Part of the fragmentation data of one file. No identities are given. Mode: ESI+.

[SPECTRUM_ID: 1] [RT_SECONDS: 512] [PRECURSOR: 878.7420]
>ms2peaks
> 575.503 = 16
> 547.472 = 100
$$$$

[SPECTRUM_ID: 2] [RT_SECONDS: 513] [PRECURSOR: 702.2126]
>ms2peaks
> 702.213 = 100
$$$$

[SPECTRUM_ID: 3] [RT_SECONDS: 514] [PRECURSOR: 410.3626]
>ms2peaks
> 410.363 = 100
$$$$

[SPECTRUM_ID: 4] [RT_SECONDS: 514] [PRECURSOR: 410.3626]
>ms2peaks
> 410.363 = 100
> 126.091 = 8
$$$$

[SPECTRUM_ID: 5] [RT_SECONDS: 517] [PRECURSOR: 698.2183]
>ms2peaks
> 698.219 = 100
$$$$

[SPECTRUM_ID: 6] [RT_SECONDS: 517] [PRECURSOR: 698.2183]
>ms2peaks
> 698.218 = 100
$$$$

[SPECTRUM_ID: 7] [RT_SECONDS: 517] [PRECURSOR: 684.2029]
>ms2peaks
> 684.203 = 100
$$$$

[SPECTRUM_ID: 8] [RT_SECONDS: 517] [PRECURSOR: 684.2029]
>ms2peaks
> 684.202 = 100
> 429.088 = 52
$$$$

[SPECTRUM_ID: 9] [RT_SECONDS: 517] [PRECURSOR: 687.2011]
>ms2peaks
> 687.202 = 100
> 432.087 = 22
> 431.087 = 19
$$$$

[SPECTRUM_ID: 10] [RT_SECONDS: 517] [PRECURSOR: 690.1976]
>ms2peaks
> 688.199 = 9
> 687.201 = 23
> 686.202 = 51
> 685.204 = 65
> 684.203 = 100
$$$$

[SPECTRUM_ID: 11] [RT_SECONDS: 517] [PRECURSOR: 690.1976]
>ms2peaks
> 549.487 = 100
> 433.085 = 28
> 73.047 = 20
$$$$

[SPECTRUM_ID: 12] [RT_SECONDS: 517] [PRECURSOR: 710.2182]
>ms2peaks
> 710.200 = 100
$$$$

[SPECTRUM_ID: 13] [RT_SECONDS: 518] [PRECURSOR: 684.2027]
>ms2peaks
> 684.202 = 100
> 429.089 = 54
$$$$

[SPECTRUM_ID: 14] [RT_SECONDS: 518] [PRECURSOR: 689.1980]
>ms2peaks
> 689.196 = 100
> 434.085 = 11
> 433.085 = 12
> 432.087 = 16
> 73.047 = 18
$$$$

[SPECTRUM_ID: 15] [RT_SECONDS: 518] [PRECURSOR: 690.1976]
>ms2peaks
> 549.488 = 100
> 433.085 = 16
> 73.047 = 13
$$$$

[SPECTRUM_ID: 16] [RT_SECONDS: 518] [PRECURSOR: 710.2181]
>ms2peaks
> 710.213 = 100
$$$$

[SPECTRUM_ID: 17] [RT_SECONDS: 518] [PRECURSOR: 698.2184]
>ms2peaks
> 688.199 = 10
> 687.201 = 23
> 686.202 = 51
> 685.204 = 66
> 684.203 = 100
> 203.081 = 7
> 202.078 = 52
> 146.980 = 5
> 144.982 = 11
$$$$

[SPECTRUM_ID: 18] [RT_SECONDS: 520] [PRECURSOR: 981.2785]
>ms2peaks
> 981.278 = 100
> 504.108 = 11
> 503.107 = 12
> 430.089 = 14
> 429.088 = 19
> 359.028 = 11
> 356.071 = 10
> 355.070 = 19
> 300.062 = 9
> 299.062 = 24
> 281.051 = 8
> 239.095 = 13
> 225.043 = 11
> 221.084 = 11
> 167.055 = 8
> 149.045 = 10
$$$$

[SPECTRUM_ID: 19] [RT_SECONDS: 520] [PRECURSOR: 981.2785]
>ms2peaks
> 981.278 = 100
> 504.108 = 12
> 503.107 = 11
> 430.089 = 16
> 429.089 = 20
> 359.028 = 11
> 356.071 = 12
> 355.070 = 18
> 300.062 = 9
> 299.062 = 26
> 281.051 = 8
> 239.095 = 13
> 225.043 = 11
> 221.085 = 13
> 167.055 = 7
> 149.045 = 12
$$$$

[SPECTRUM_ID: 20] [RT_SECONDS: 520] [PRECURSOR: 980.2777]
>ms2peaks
> 980.278 = 100
> 963.258 = 3
> 504.108 = 2
> 503.107 = 23
> 430.088 = 3
> 429.089 = 35
> 418.994 = 2
> 415.037 = 7
> 400.984 = 2
> 369.123 = 3
> 359.028 = 16
> 356.070 = 2
> 355.070 = 30
> 344.977 = 4
> 341.018 = 5
> 324.987 = 2
> 322.077 = 2
> 299.062 = 35
> 295.103 = 6
> 285.010 = 7
> 281.051 = 12
> 239.095 = 16
> 225.043 = 13
> 221.085 = 15
> 190.072 = 2
> 167.055 = 8
> 149.045 = 13
> 108.921 = 5
$$$$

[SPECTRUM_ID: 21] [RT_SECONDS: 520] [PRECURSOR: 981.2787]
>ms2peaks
> 981.278 = 100
> 504.108 = 11
> 503.107 = 12
> 430.089 = 15
> 429.089 = 21
> 359.028 = 11
> 356.071 = 10
> 355.070 = 21
> 300.063 = 10
> 299.062 = 26
> 281.052 = 9
> 239.095 = 13
> 225.043 = 11
> 221.084 = 12
> 167.056 = 8
> 149.045 = 11
$$$$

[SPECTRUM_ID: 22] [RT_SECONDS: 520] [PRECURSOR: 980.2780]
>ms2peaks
> 980.278 = 100
> 503.108 = 24
> 429.089 = 37
> 359.029 = 16
> 355.070 = 30
> 299.062 = 37
> 281.051 = 14
> 239.095 = 17
> 225.043 = 14
> 221.085 = 17
> 149.045 = 17
$$$$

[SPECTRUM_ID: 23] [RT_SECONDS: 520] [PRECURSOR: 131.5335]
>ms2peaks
> 131.533 = 100
$$$$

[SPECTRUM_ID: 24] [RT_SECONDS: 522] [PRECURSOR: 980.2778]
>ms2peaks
> 503.107 = 34
> 429.089 = 79
> 418.995 = 7
> 415.037 = 24
> 402.964 = 9
> 369.122 = 6
> 359.028 = 35
> 355.070 = 75
> 344.976 = 18
> 341.018 = 10
> 324.987 = 10
> 322.076 = 6
> 299.062 = 100
> 295.103 = 14
> 285.010 = 33
> 283.031 = 24
> 281.051 = 42
> 268.978 = 13
> 266.999 = 14
> 239.095 = 37
> 227.022 = 8
> 225.043 = 73
> 221.084 = 51
> 209.012 = 6
> 190.071 = 7
> 167.056 = 37
> 149.045 = 79
> 114.073 = 17
$$$$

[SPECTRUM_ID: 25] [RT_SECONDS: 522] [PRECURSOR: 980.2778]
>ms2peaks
> 503.107 = 35
> 430.086 = 7
> 429.089 = 84
> 415.037 = 24
> 402.963 = 9
> 400.984 = 7
> 369.120 = 7
> 359.028 = 38
> 355.070 = 75
> 344.976 = 22
> 341.018 = 13
> 324.987 = 10
> 299.062 = 100
> 295.103 = 14
> 285.010 = 31
> 283.030 = 24
> 281.051 = 43
> 268.978 = 12
> 266.999 = 15
> 265.020 = 7
> 239.095 = 37
> 227.023 = 9
> 225.043 = 70
> 221.084 = 45
> 190.071 = 7
> 167.055 = 34
> 149.045 = 78
> 114.073 = 17
$$$$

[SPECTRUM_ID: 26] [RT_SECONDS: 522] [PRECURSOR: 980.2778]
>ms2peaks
> 503.107 = 35
> 429.089 = 73
> 415.037 = 25
> 402.964 = 9
> 369.122 = 6
> 359.029 = 36
> 355.070 = 73
> 344.976 = 23
> 342.997 = 7
> 341.018 = 11
> 324.986 = 13
> 299.062 = 100
> 295.104 = 15
> 285.010 = 34
> 283.030 = 27
> 281.051 = 44
> 268.979 = 15
> 266.999 = 17
> 265.020 = 7
> 239.095 = 36
> 227.022 = 7
> 225.043 = 73
> 221.084 = 46
> 209.012 = 6
> 190.071 = 7
> 167.055 = 40
> 149.045 = 79
> 114.073 = 18
$$$$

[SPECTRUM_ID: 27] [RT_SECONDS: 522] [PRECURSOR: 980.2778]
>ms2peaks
> 503.107 = 34
> 429.089 = 77
> 415.036 = 24
> 402.963 = 11
> 400.984 = 7
> 369.121 = 7
> 359.028 = 35
> 355.070 = 78
> 344.976 = 22
> 342.998 = 7
> 341.018 = 11
> 324.988 = 13
> 299.062 = 100
> 295.103 = 13
> 285.010 = 30
> 283.030 = 29
> 281.051 = 39
> 268.978 = 15
> 266.999 = 18
> 265.020 = 7
> 239.095 = 37
> 227.023 = 9
> 225.043 = 78
> 221.085 = 44
> 190.072 = 10
> 167.056 = 40
> 149.045 = 82
> 114.073 = 23
$$$$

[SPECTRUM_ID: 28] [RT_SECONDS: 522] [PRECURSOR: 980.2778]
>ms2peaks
> 503.107 = 33
> 429.088 = 77
> 415.037 = 25
> 402.964 = 12
> 359.028 = 36
> 355.070 = 75
> 344.976 = 24
> 341.018 = 11
> 324.987 = 11
> 299.062 = 100
> 295.103 = 15
> 285.010 = 32
> 283.030 = 28
> 281.051 = 46
> 268.978 = 13
> 266.999 = 18
> 239.095 = 37
> 227.022 = 11
> 225.043 = 76
> 221.085 = 42
> 167.055 = 39
> 149.045 = 76
> 114.073 = 22
$$$$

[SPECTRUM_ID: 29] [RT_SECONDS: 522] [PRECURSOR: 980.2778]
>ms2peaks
> 503.107 = 38
> 429.088 = 80
> 415.036 = 24
> 359.028 = 37
> 355.070 = 79
> 344.976 = 25
> 299.062 = 100
> 285.009 = 30
> 283.030 = 25
> 281.051 = 50
> 266.999 = 20
> 239.095 = 36
> 225.043 = 70
> 221.084 = 46
> 167.055 = 32
> 149.045 = 90
$$$$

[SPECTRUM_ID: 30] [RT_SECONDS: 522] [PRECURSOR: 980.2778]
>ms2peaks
> 503.108 = 39
> 429.088 = 82
> 359.028 = 36
> 355.070 = 82
> 299.062 = 100
> 285.009 = 35
> 281.051 = 43
> 239.095 = 36
> 225.043 = 80
> 221.084 = 44
> 167.056 = 43
> 149.045 = 80
$$$$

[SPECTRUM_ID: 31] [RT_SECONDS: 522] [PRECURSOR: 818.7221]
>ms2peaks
> 818.731 = 47
> 547.472 = 100
$$$$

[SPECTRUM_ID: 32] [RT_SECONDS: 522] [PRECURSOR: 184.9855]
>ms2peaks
> 184.986 = 100
> 161.970 = 100
$$$$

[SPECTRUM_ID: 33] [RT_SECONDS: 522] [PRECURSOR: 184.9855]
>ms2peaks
> 184.986 = 100
> 161.970 = 88
$$$$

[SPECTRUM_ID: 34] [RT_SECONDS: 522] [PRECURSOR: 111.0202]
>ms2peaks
> 111.020 = 100
> 88.004 = 64
> 78.999 = 18
> 42.034 = 14
$$$$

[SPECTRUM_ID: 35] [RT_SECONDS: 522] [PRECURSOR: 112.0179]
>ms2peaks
> 112.018 = 78
> 100.510 = 100
> 89.002 = 45
$$$$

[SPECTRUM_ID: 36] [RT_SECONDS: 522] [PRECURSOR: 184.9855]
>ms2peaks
> 184.986 = 100
> 161.970 = 93
$$$$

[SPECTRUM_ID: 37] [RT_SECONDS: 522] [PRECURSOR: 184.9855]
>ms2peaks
> 184.986 = 99
> 161.970 = 100
$$$$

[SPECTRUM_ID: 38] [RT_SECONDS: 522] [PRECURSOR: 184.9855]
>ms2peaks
> 184.986 = 100
> 161.970 = 74
$$$$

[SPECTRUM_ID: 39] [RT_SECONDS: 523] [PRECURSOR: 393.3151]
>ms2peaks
> 393.315 = 100
$$$$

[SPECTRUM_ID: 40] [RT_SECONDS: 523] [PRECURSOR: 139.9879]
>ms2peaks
> 139.988 = 100
> 116.972 = 88
$$$$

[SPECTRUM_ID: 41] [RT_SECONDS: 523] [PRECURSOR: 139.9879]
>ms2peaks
> 139.988 = 100
> 116.972 = 83
$$$$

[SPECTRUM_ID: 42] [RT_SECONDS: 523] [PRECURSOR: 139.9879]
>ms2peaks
> 139.988 = 100
> 116.972 = 79
$$$$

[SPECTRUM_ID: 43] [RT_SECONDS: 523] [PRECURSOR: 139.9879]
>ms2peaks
> 139.988 = 100
> 116.972 = 70
$$$$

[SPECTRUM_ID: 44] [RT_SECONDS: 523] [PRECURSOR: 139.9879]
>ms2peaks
> 139.988 = 100
> 116.972 = 75
$$$$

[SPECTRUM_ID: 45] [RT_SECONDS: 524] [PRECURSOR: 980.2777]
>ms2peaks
> 503.108 = 38
> 429.089 = 83
> 415.036 = 28
> 359.029 = 37
> 355.070 = 78
> 344.976 = 26
> 324.987 = 16
> 299.062 = 100
> 285.010 = 33
> 283.031 = 26
> 281.051 = 49
> 266.999 = 21
> 239.095 = 36
> 225.043 = 77
> 221.085 = 47
> 167.056 = 34
> 149.045 = 94
$$$$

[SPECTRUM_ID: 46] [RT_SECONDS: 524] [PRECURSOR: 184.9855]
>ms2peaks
> 184.986 = 100
> 161.970 = 100
$$$$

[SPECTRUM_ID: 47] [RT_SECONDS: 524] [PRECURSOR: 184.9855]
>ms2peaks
> 184.986 = 91
> 161.970 = 100
$$$$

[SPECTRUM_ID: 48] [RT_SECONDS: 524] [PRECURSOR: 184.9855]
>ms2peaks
> 184.986 = 100
> 161.970 = 83
$$$$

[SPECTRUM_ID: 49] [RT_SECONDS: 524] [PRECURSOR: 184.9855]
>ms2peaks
> 184.986 = 100
> 161.970 = 89
$$$$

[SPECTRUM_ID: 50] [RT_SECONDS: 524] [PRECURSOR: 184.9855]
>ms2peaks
> 184.986 = 100
> 161.970 = 94
$$$$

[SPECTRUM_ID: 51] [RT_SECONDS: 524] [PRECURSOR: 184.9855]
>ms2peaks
> 184.986 = 100
> 161.970 = 69
$$$$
